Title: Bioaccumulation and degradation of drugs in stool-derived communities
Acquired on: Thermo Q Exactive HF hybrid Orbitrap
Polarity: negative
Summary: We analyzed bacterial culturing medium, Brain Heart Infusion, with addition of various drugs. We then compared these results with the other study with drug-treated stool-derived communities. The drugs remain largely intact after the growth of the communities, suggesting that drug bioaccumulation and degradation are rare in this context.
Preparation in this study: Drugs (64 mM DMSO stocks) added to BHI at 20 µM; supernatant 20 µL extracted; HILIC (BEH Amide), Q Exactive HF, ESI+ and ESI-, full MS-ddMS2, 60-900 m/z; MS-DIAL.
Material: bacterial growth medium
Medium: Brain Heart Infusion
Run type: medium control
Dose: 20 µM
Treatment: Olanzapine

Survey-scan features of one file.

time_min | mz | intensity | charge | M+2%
2.12 | 385.246 | 2.2e5 | - | -
2.12 | 429.218 | 2.1e5 | 1 | -
2.12 | 392.219 | 2.0e5 | - | -
2.12 | 454.232 | 1.9e5 | - | -
2.12 | 440.201 | 1.6e5 | - | -
2.13 | 116.071 | 7.6e5 | - | -
2.13 | 75.008 | 5.3e5 | - | -
2.13 | 358.181 | 3.9e5 | 1 | -
2.13 | 203.067 | 2.8e5 | - | -
2.13 | 100.003 | 2.7e5 | - | -
2.13 | 348.193 | 2.2e5 | - | -
2.13 | 361.137 | 1.8e5 | - | -
2.13 | 443.178 | 1.5e5 | - | -
2.13 | 692.400 | 1.3e5 | - | -
2.14 | 314.184 | 1.2e6 | 1 | -
2.14 | 342.167 | 1.0e6 | 1 | -
2.14 | 139.984 | 1.0e6 | - | -
2.14 | 322.131 | 3.3e5 | 1 | -
2.14 | 302.162 | 1.9e5 | - | -
2.14 | 587.330 | 1.6e5 | 1 | -
2.14 | 362.209 | 1.4e5 | - | -
2.15 | 295.112 | 7.4e5 | 1 | -
2.15 | 219.008 | 4.6e5 | - | -
2.15 | 526.234 | 3.0e5 | - | -
2.15 | 195.114 | 1.8e5 | - | -
2.15 | 317.135 | 1.7e5 | - | -
2.15 | 678.384 | 1.6e5 | - | -
2.15 | 302.151 | 6.4e5 | - | -
2.15 | 378.143 | 6.0e5 | 1 | -
2.15 | 264.088 | 3.7e5 | - | -
2.15 | 536.263 | 2.5e5 | - | -
2.15 | 333.029 | 2.5e5 | - | -
2.15 | 309.121 | 2.3e5 | - | -
2.16 | 344.146 | 8.2e5 | 1 | -
2.16 | 233.039 | 6.7e5 | - | -
2.16 | 424.184 | 6.6e5 | - | -
2.16 | 296.100 | 6.2e5 | - | -
2.16 | 233.172 | 5.2e5 | - | -
2.16 | 153.066 | 3.8e5 | - | -
2.16 | 477.271 | 3.2e5 | - | -
2.16 | 235.111 | 3.2e5 | - | -
2.16 | 367.162 | 2.5e5 | - | -
2.16 | 439.209 | 2.2e5 | - | -
2.16 | 215.140 | 2.1e5 | - | -
2.16 | 280.083 | 1.9e5 | - | -
2.16 | 128.959 | 1.7e5 | - | -
2.16 | 331.081 | 1.4e5 | - | -
2.16 | 222.044 | 1.3e5 | - | -
2.17 | 437.277 | 1.2e6 | 1 | -
2.17 | 428.202 | 4.4e5 | 1 | -
2.17 | 552.268 | 2.8e5 | - | -
2.17 | 579.352 | 2.1e5 | - | -
2.17 | 431.231 | 1.8e5 | - | -
2.17 | 470.215 | 1.8e5 | - | -
2.17 | 443.288 | 1.5e5 | - | -
2.17 | 399.261 | 1.5e5 | - | -
2.17 | 415.220 | 1.4e5 | - | -
2.17 | 535.278 | 1.4e5 | - | -
2.17 | 360.195 | 5.4e5 | 1 | -
2.17 | 219.089 | 3.6e5 | - | -
2.17 | 343.149 | 2.9e5 | - | -
2.17 | 522.330 | 2.6e5 | - | -
2.17 | 505.194 | 2.5e5 | - | -
2.17 | 383.194 | 1.9e5 | - | -
2.17 | 255.065 | 1.9e5 | - | -
2.18 | 151.060 | 3.4e5 | - | -
2.18 | 401.204 | 1.5e5 | - | -
2.19 | 259.816 | 1.5e6 | - | -
2.19 | 209.833 | 6.0e5 | - | -
2.19 | 215.868 | 4.5e5 | - | -
2.19 | 256.822 | 3.8e5 | - | -
2.19 | 397.246 | 2.9e5 | - | -
2.19 | 133.015 | 2.7e5 | - | -
2.19 | 262.072 | 2.3e5 | - | -
2.19 | 205.073 | 2.2e5 | - | -
2.19 | 285.000 | 1.3e5 | - | -
2.20 | 228.088 | 4.5e5 | - | -
2.20 | 352.182 | 4.0e5 | - | -
2.20 | 412.173 | 3.6e5 | - | -
2.20 | 396.172 | 3.5e5 | - | -
2.20 | 302.162 | 3.3e5 | - | -
2.20 | 201.088 | 3.1e5 | - | -
2.20 | 315.156 | 3.1e5 | - | -
2.20 | 221.903 | 2.9e5 | - | -
2.20 | 197.066 | 2.9e5 | - | -
2.20 | 486.203 | 2.9e5 | - | -
2.20 | 125.872 | 2.7e5 | - | -
2.20 | 353.147 | 2.6e5 | - | -
2.20 | 188.092 | 2.4e5 | - | -
2.20 | 257.151 | 2.3e5 | - | -
2.20 | 293.091 | 2.2e5 | - | -
2.20 | 151.039 | 2.1e5 | - | -
2.20 | 419.171 | 1.9e5 | - | -
2.20 | 396.155 | 1.8e5 | - | -
2.20 | 197.056 | 1.7e5 | - | -
2.20 | 366.143 | 1.3e5 | - | -
2.20 | 356.129 | 1.4e6 | 1 | -
2.20 | 402.118 | 1.3e6 | - | -
2.20 | 350.185 | 1.3e6 | - | -
2.20 | 392.106 | 1.1e6 | - | -
2.20 | 259.049 | 1.1e6 | - | -
2.20 | 227.049 | 1.1e6 | - | -
2.20 | 230.114 | 9.6e5 | - | -
2.20 | 80.974 | 9.5e5 | - | -
2.20 | 266.091 | 8.9e5 | - | -
2.20 | 197.012 | 7.7e5 | - | -
2.20 | 380.196 | 6.9e5 | - | -
2.20 | 338.139 | 6.5e5 | - | -
2.20 | 545.283 | 6.5e5 | 1 | -
2.20 | 324.157 | 6.1e5 | - | -
2.20 | 344.219 | 6.0e5 | - | -
2.20 | 92.927 | 5.8e5 | - | -
2.20 | 98.798 | 5.0e5 | - | -
2.20 | 374.115 | 4.9e5 | - | -
2.20 | 98.800 | 4.0e5 | - | -
2.20 | 426.236 | 4.0e5 | - | -
2.20 | 230.067 | 4.0e5 | - | -
2.20 | 214.072 | 3.9e5 | - | -
2.20 | 290.104 | 3.8e5 | - | -
2.20 | 261.046 | 3.4e5 | - | -
2.20 | 292.096 | 3.4e5 | - | -
2.20 | 301.070 | 3.4e5 | - | -
2.20 | 192.033 | 3.4e5 | - | -
2.20 | 413.204 | 3.4e5 | - | -
2.20 | 283.082 | 3.3e5 | - | -
2.20 | 320.125 | 3.3e5 | - | -
2.20 | 172.842 | 3.1e5 | - | -
2.20 | 359.146 | 3.1e5 | - | -
2.20 | 602.332 | 3.1e5 | - | -
2.20 | 254.016 | 3.0e5 | - | -
2.20 | 174.839 | 2.9e5 | - | -
2.20 | 473.254 | 2.9e5 | - | -
2.20 | 386.194 | 2.9e5 | - | -
2.20 | 301.140 | 2.7e5 | - | -
2.20 | 239.044 | 2.6e5 | - | -
2.20 | 250.039 | 2.6e5 | - | -
2.20 | 269.037 | 2.5e5 | - | -
2.20 | 382.193 | 2.3e5 | - | -
2.20 | 527.193 | 2.3e5 | - | -
2.20 | 246.044 | 2.2e5 | - | -
2.20 | 284.114 | 2.1e5 | - | -
2.20 | 333.130 | 2.0e5 | - | -
2.20 | 435.238 | 2.0e5 | - | -
2.20 | 172.097 | 1.9e5 | - | -
2.20 | 233.060 | 1.9e5 | - | -
2.20 | 308.102 | 1.9e5 | - | -
2.20 | 371.230 | 1.4e5 | - | -
2.20 | 226.119 | 1.4e5 | - | -
2.20 | 241.119 | 1.3e5 | - | -
2.20 | 482.262 | 1.3e5 | - | -
2.21 | 256.119 | 1.3e6 | - | -
2.21 | 89.024 | 1.3e6 | - | -
2.21 | 380.141 | 1.2e6 | - | -
2.21 | 302.151 | 1.1e6 | 1 | -
2.21 | 564.260 | 1.1e6 | 1 | 39
2.21 | 127.025 | 9.0e5 | - | -
2.21 | 177.040 | 8.6e5 | - | -
2.21 | 592.291 | 8.4e5 | - | -
2.21 | 427.220 | 8.2e5 | 1 | -
2.21 | 687.421 | 7.2e5 | 1 | -
2.21 | 463.197 | 6.9e5 | - | -
2.21 | 360.133 | 5.9e5 | 1 | -
2.21 | 166.017 | 5.9e5 | - | -
2.21 | 234.044 | 5.2e5 | - | -
2.21 | 132.945 | 5.1e5 | - | -
2.21 | 94.924 | 4.5e5 | - | -
2.21 | 407.113 | 4.5e5 | - | -
2.21 | 338.128 | 4.4e5 | - | -
2.21 | 116.017 | 4.3e5 | - | -
2.21 | 272.125 | 4.2e5 | - | -
2.21 | 394.102 | 4.0e5 | - | -
2.21 | 469.230 | 3.0e5 | - | -
2.21 | 196.811 | 2.8e5 | - | -
2.21 | 295.052 | 2.7e5 | - | -
2.21 | 285.146 | 2.6e5 | - | -
2.21 | 451.140 | 2.6e5 | - | -
2.21 | 465.194 | 2.5e5 | - | -
2.21 | 226.108 | 2.4e5 | - | -
2.21 | 232.119 | 2.3e5 | - | -
2.21 | 302.066 | 1.8e5 | - | -
2.21 | 83.530 | 1.7e5 | - | -
2.21 | 551.284 | 1.6e5 | - | -
2.21 | 353.112 | 1.6e5 | - | -
2.21 | 368.048 | 1.6e5 | - | -
2.21 | 302.560 | 1.4e5 | - | -
2.21 | 241.083 | 1.4e5 | - | -
2.21 | 83.529 | 1.3e5 | - | -
2.22 | 153.868 | 1.5e6 | - | -
2.22 | 208.934 | 1.4e6 | - | -
2.22 | 155.865 | 9.2e5 | - | -
2.22 | 183.015 | 5.1e5 | - | -
2.22 | 185.165 | 4.9e5 | - | -
2.22 | 482.299 | 4.0e5 | - | -
2.22 | 227.033 | 3.4e5 | - | -
2.22 | 255.035 | 3.1e5 | - | -
2.22 | 455.191 | 2.4e5 | - | -
2.22 | 414.181 | 2.0e5 | - | -
2.22 | 384.169 | 1.7e5 | - | -
2.22 | 197.755 | 1.5e5 | - | -
2.22 | 66.283 | 1.4e5 | - | -
2.22 | 74.535 | 1.4e5 | - | -
2.22 | 74.536 | 1.4e5 | - | -
2.22 | 279.039 | 1.4e5 | - | -
2.22 | 417.217 | 7.6e5 | - | -
2.22 | 453.195 | 7.0e5 | - | -
2.22 | 290.139 | 6.9e5 | - | -
2.22 | 136.891 | 5.9e5 | - | -
2.22 | 372.144 | 4.9e5 | - | -
2.22 | 326.115 | 4.5e5 | - | -
2.22 | 236.929 | 3.3e5 | - | -
2.22 | 651.325 | 3.3e5 | - | -
2.22 | 230.153 | 3.3e5 | - | -
2.22 | 292.136 | 2.9e5 | - | -
2.22 | 328.113 | 2.8e5 | - | -
2.22 | 219.008 | 2.7e5 | - | -
2.22 | 285.076 | 2.3e5 | - | -
2.22 | 172.957 | 2.0e5 | - | -
2.22 | 374.140 | 1.6e5 | - | -
2.22 | 146.045 | 1.6e5 | - | -
2.22 | 254.151 | 1.5e5 | - | -
2.23 | 70.945 | 5.1e5 | - | -
2.23 | 338.167 | 4.9e5 | - | -
2.23 | 327.135 | 4.4e5 | - | -
2.23 | 140.975 | 3.8e5 | - | -
2.23 | 87.972 | 3.4e5 | - | -
2.23 | 264.099 | 2.8e5 | - | -
2.23 | 135.894 | 2.5e5 | - | -
2.23 | 320.135 | 2.0e5 | - | -
2.23 | 123.948 | 1.6e5 | - | -
2.24 | 82.971 | 1.2e6 | - | -
2.24 | 332.126 | 5.7e5 | - | -
2.24 | 72.942 | 4.8e5 | - | -
2.24 | 142.972 | 4.6e5 | - | -
2.24 | 195.976 | 3.0e5 | - | -
2.24 | 428.189 | 2.8e5 | - | -
2.24 | 89.969 | 2.8e5 | - | -
2.24 | 193.979 | 2.6e5 | - | -
2.24 | 363.112 | 2.0e5 | - | -
2.24 | 443.288 | 1.5e5 | - | -
2.24 | 197.973 | 1.4e5 | - | -
2.24 | 139.998 | 1.4e5 | - | -
2.24 | 252.942 | 1.4e5 | - | -
2.24 | 125.946 | 1.3e5 | - | -
2.25 | 329.127 | 1.2e6 | 1 | 29
2.25 | 227.069 | 6.9e5 | - | -
2.25 | 368.102 | 6.0e5 | - | -
2.25 | 279.099 | 3.4e5 | - | -
2.25 | 370.099 | 1.9e5 | - | -
2.25 | 226.048 | 1.7e5 | - | -
2.25 | 200.067 | 1.0e6 | - | -
2.25 | 328.094 | 8.8e5 | - | -
2.25 | 221.024 | 8.6e5 | - | -
2.25 | 238.041 | 8.1e5 | - | -
2.25 | 108.901 | 7.9e5 | - | -
2.25 | 170.056 | 6.2e5 | - | -
2.25 | 373.177 | 4.8e5 | - | -
2.25 | 228.037 | 4.5e5 | - | -
2.25 | 174.946 | 3.3e5 | - | -
2.25 | 231.044 | 2.4e5 | - | -
2.25 | 265.083 | 2.2e5 | - | -
2.25 | 274.141 | 1.9e5 | - | -
2.25 | 157.862 | 1.9e5 | - | -
2.25 | 193.091 | 1.3e5 | - | -
2.26 | 245.114 | 1.2e6 | - | -
2.26 | 205.839 | 9.6e5 | - | -
2.26 | 207.836 | 8.9e5 | - | -
2.26 | 231.098 | 8.1e5 | - | -
2.26 | 217.030 | 7.9e5 | - | -
2.26 | 488.262 | 7.3e5 | - | -
2.26 | 152.002 | 6.5e5 | - | -
2.26 | 362.185 | 6.4e5 | - | -
2.26 | 164.002 | 5.9e5 | - | -
2.26 | 527.191 | 5.7e5 | - | -
2.26 | 370.154 | 5.6e5 | - | -
2.26 | 429.182 | 5.5e5 | - | -
2.26 | 334.177 | 4.9e5 | - | -
2.26 | 423.181 | 4.7e5 | - | -
2.26 | 330.167 | 3.6e5 | - | -
2.26 | 319.094 | 3.6e5 | - | -
2.26 | 212.056 | 3.5e5 | - | -
2.26 | 254.067 | 3.5e5 | - | -
2.26 | 483.246 | 3.4e5 | - | -
2.26 | 462.246 | 3.4e5 | - | -
2.26 | 425.193 | 3.1e5 | - | -
2.26 | 239.044 | 3.0e5 | - | -
2.26 | 164.874 | 3.0e5 | - | -
2.26 | 449.181 | 2.8e5 | - | -
2.26 | 247.076 | 2.8e5 | - | -
2.26 | 170.833 | 2.7e5 | - | -
2.26 | 217.083 | 2.7e5 | - | -
2.26 | 252.112 | 2.6e5 | - | -
2.26 | 237.019 | 2.6e5 | - | -
2.26 | 364.185 | 2.5e5 | - | -
2.26 | 284.125 | 2.4e5 | - | -
2.26 | 197.857 | 2.3e5 | - | -
2.26 | 491.215 | 2.3e5 | - | -
2.26 | 289.141 | 2.2e5 | - | -
2.26 | 279.075 | 2.1e5 | - | -
2.26 | 285.157 | 2.1e5 | - | -
2.26 | 386.157 | 2.0e5 | - | -
2.26 | 328.151 | 2.0e5 | - | -
2.26 | 451.178 | 1.9e5 | - | -
2.26 | 225.088 | 1.9e5 | - | -
2.26 | 200.092 | 1.9e5 | - | -
2.26 | 229.083 | 1.7e5 | - | -
2.26 | 322.098 | 1.7e5 | - | -
2.26 | 247.039 | 1.6e5 | - | -
2.26 | 88.003 | 1.5e5 | - | -
2.26 | 454.231 | 1.3e5 | - | -
2.27 | 117.018 | 1.5e6 | - | -
2.27 | 286.141 | 1.5e6 | - | -
2.27 | 405.155 | 1.4e6 | 1 | 37
2.27 | 182.031 | 1.4e6 | - | -
2.27 | 369.178 | 1.2e6 | 1 | -
2.27 | 259.816 | 1.1e6 | - | -
2.27 | 366.180 | 1.0e6 | - | -
2.27 | 252.057 | 9.7e5 | - | -
2.27 | 300.156 | 6.8e5 | - | -
2.27 | 215.067 | 6.1e5 | - | -
2.27 | 167.001 | 5.3e5 | - | -
2.27 | 247.049 | 4.6e5 | - | -
2.27 | 442.231 | 4.4e5 | - | -
2.27 | 231.931 | 4.3e5 | - | -
2.27 | 316.151 | 4.0e5 | - | -
2.27 | 322.117 | 3.7e5 | - | -
2.27 | 495.206 | 3.0e5 | - | -
2.27 | 257.114 | 2.9e5 | - | -
2.27 | 352.128 | 2.8e5 | - | -
2.27 | 245.078 | 2.8e5 | - | -
2.27 | 183.082 | 2.8e5 | - | -
2.27 | 132.867 | 2.7e5 | - | -
2.27 | 134.864 | 2.4e5 | - | -
2.27 | 415.202 | 2.3e5 | - | -
2.27 | 112.040 | 2.2e5 | - | -
2.27 | 186.077 | 1.5e5 | - | -
2.27 | 479.264 | 1.4e5 | - | -
2.27 | 213.088 | 1.3e5 | - | -
2.27 | 466.231 | 5.0e5 | - | -
2.27 | 352.182 | 4.7e5 | - | -
2.27 | 457.163 | 4.7e5 | - | -
2.27 | 239.059 | 4.4e5 | - | -
2.27 | 337.174 | 3.4e5 | - | -
2.27 | 113.988 | 1.4e5 | - | -
2.28 | 330.204 | 1.5e6 | - | -
2.28 | 314.209 | 1.3e6 | - | -
2.28 | 279.012 | 8.8e5 | - | -
2.28 | 68.995 | 8.2e5 | - | -
2.28 | 407.172 | 5.8e5 | - | -
2.28 | 551.320 | 4.7e5 | 1 | -
2.28 | 196.072 | 3.7e5 | - | -
2.28 | 216.135 | 3.7e5 | - | -
2.28 | 95.807 | 3.6e5 | - | -
2.28 | 332.165 | 3.2e5 | - | -
2.28 | 95.809 | 2.8e5 | - | -
2.28 | 249.088 | 2.7e5 | - | -
2.28 | 112.963 | 1.6e5 | - | -
2.29 | 467.191 | 1.4e6 | 1 | -
2.29 | 445.129 | 1.2e6 | - | -
2.29 | 406.118 | 1.2e6 | - | -
2.29 | 238.004 | 9.1e5 | - | -
2.29 | 184.072 | 9.0e5 | - | -
2.29 | 241.038 | 5.8e5 | - | -
2.29 | 165.068 | 5.2e5 | - | -
2.29 | 210.077 | 4.9e5 | - | -
2.29 | 120.927 | 4.4e5 | - | -
2.29 | 360.977 | 4.1e5 | - | -
2.29 | 240.001 | 4.0e5 | - | -
2.29 | 116.050 | 3.9e5 | - | -
2.29 | 208.114 | 3.6e5 | - | -
2.29 | 166.078 | 3.4e5 | - | -
2.29 | 236.104 | 3.1e5 | - | -
2.29 | 166.075 | 3.0e5 | - | -
2.29 | 285.136 | 2.6e5 | - | -
2.29 | 292.076 | 1.6e5 | - | -
2.29 | 398.249 | 1.6e5 | - | -
2.29 | 204.080 | 1.5e5 | - | -
2.29 | 163.482 | 1.5e5 | - | -
2.29 | 164.663 | 1.3e5 | - | -
2.29 | 417.226 | 1.2e6 | - | -
2.29 | 454.967 | 4.0e5 | - | -
2.29 | 535.030 | 3.6e5 | - | -
2.29 | 405.927 | 3.0e5 | - | -
2.29 | 233.154 | 1.9e5 | - | -
2.29 | 62.009 | 1.9e5 | - | -
2.29 | 62.008 | 1.9e5 | - | -
2.29 | 325.000 | 1.8e5 | - | -
2.29 | 543.190 | 1.7e5 | - | -
2.29 | 551.153 | 1.4e5 | - | -
2.30 | 415.956 | 1.5e6 | 1 | 19
2.30 | 118.930 | 1.4e6 | - | -
2.30 | 291.146 | 1.3e6 | 1 | -
2.30 | 499.918 | 6.1e5 | - | -
2.30 | 242.078 | 4.5e5 | - | -
2.30 | 288.084 | 4.2e5 | - | -
2.30 | 238.131 | 3.1e5 | - | -
2.30 | 303.167 | 3.1e5 | - | -
2.30 | 257.162 | 3.0e5 | - | -
2.30 | 583.879 | 2.4e5 | - | -
2.30 | 342.178 | 2.3e5 | - | -
2.30 | 211.062 | 1.8e5 | - | -
